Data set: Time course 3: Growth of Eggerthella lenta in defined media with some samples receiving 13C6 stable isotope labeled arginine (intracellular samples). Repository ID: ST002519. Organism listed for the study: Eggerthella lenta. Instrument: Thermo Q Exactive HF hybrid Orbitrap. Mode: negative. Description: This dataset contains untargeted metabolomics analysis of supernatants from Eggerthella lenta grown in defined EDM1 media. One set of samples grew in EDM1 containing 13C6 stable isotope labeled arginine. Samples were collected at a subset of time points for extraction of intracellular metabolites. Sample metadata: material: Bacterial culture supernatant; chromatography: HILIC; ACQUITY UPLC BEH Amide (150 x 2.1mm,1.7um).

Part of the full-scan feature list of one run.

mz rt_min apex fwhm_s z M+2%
235.0824 4.63 5.1e4 5 - -
190.9788 4.63 2.9e4 8 - -
113.0085 4.63 2.5e4 8 - -
149.9132 4.63 1.8e4 33 - -
60.4761 4.63 1.5e4 41 - -
193.9108 4.63 1.5e4 17 - -
186.9056 4.63 1.4e4 49 - -
291.8994 4.63 1.0e4 7 - -
223.8396 4.63 9.9e3 13 - -
277.9066 4.63 8.8e3 14 - -
60.9753 4.63 8.1e3 27 - -
265.8774 4.64 6.4e4 88 - -
140.9861 4.64 5.1e4 12 - -
228.9046 4.64 3.8e4 51 - -
247.8925 4.64 3.2e4 42 - -
187.8888 4.64 1.6e4 54 - -
237.8864 4.64 1.4e4 17 - -
211.9147 4.64 1.3e4 48 - -
196.8932 4.64 1.3e4 60 - -
421.8366 4.64 1.2e4 9 - -
216.9357 4.64 1.1e4 39 - -
231.9970 4.64 1.0e4 37 - -
319.8276 4.64 8.0e3 10 - -
187.9290 4.64 7.6e3 10 - -
324.8464 4.65 2.5e4 47 - -
104.9281 4.65 2.5e4 25 - -
166.8918 4.65 2.3e4 45 - -
210.8675 4.65 2.3e4 38 - -
60.4751 4.65 1.9e4 44 - -
163.9136 4.65 1.7e4 35 - -
245.9027 4.65 1.5e4 31 - -
193.9268 4.65 8.4e3 22 - -
193.0699 4.65 8.2e3 6 - -
499.7810 4.65 7.6e3 3 - -
188.8947 4.67 3.1e4 55 - -
155.8742 4.67 2.7e4 84 - -
244.8971 4.67 2.6e4 42 - -
146.9074 4.67 1.7e4 9 - -
187.8160 4.67 1.3e4 6 - -
372.8397 4.67 1.2e4 31 - -
189.8122 4.67 9.4e3 7 - -
163.9083 4.67 9.1e3 5 - -
90.9882 4.68 5.0e4 4 - -
190.8785 4.68 3.2e4 15 - -
214.8241 4.68 3.1e4 9 - -
217.8779 4.68 2.8e4 51 - -
100.9050 4.68 1.3e4 21 - -
150.9162 4.68 1.0e4 22 - -
231.8662 4.68 8.9e3 3 - -
229.9010 4.68 8.0e3 6 - -
213.9168 4.69 3.1e4 43 - -
212.0169 4.69 2.1e4 18 - -
168.9895 4.69 1.0e4 9 - -
216.8180 4.69 1.0e4 36 - -
215.8808 4.70 7.4e4 78 - -
218.8764 4.70 3.0e4 104 - -
241.9694 4.70 1.9e4 8 - -
194.8557 4.70 1.2e4 7 - -
149.9369 4.70 1.1e4 13 - -
117.0557 4.70 1.1e4 44 - -
213.0732 4.70 1.0e4 24 - -
215.0100 4.70 8.6e3 6 - -
91.0194 4.72 5.6e4 23 - -
161.8847 4.72 2.8e4 54 - -
113.0075 4.72 2.6e4 22 - -
124.9840 4.72 2.5e4 41 - -
212.1318 4.72 2.1e4 27 - -
112.0404 4.72 1.2e4 19 - -
357.8808 4.72 1.0e4 5 - -
117.9191 4.72 8.6e3 6 - -
214.9377 4.73 3.1e4 22 - -
182.9194 4.73 3.1e4 53 - -
124.8912 4.73 2.5e4 76 - -
91.0005 4.73 2.2e4 17 - -
340.8549 4.73 1.7e4 40 - -
157.8719 4.73 1.7e4 52 - -
101.9519 4.73 1.6e4 27 - -
101.9411 4.73 9.3e3 38 - -
119.0251 4.73 9.1e3 19 - -
103.9493 4.73 8.7e3 5 - -
115.0149 4.73 8.4e3 5 - -
170.0458 4.73 7.4e3 5 - -
103.9202 4.74 4.9e4 56 - -
353.8490 4.74 4.4e4 62 - -
190.8885 4.74 2.7e4 48 - -
263.9198 4.74 2.2e4 42 - -
187.8134 4.74 2.1e4 30 - -
190.9184 4.74 1.8e4 26 - -
219.9300 4.74 1.8e4 43 - -
214.8682 4.74 1.7e4 16 - -
187.0977 4.74 1.1e4 8 - -
186.8882 4.74 1.0e4 8 - -
202.9398 4.74 9.8e3 13 - -
137.9051 4.74 8.7e3 14 - -
157.0506 4.74 7.1e3 6 - -
334.8638 4.75 2.4e4 60 - -
198.8902 4.75 9.1e3 16 - -
170.8842 4.76 7.7e4 74 - -
206.9218 4.76 2.4e4 52 - -
337.8617 4.76 1.7e4 43 - -
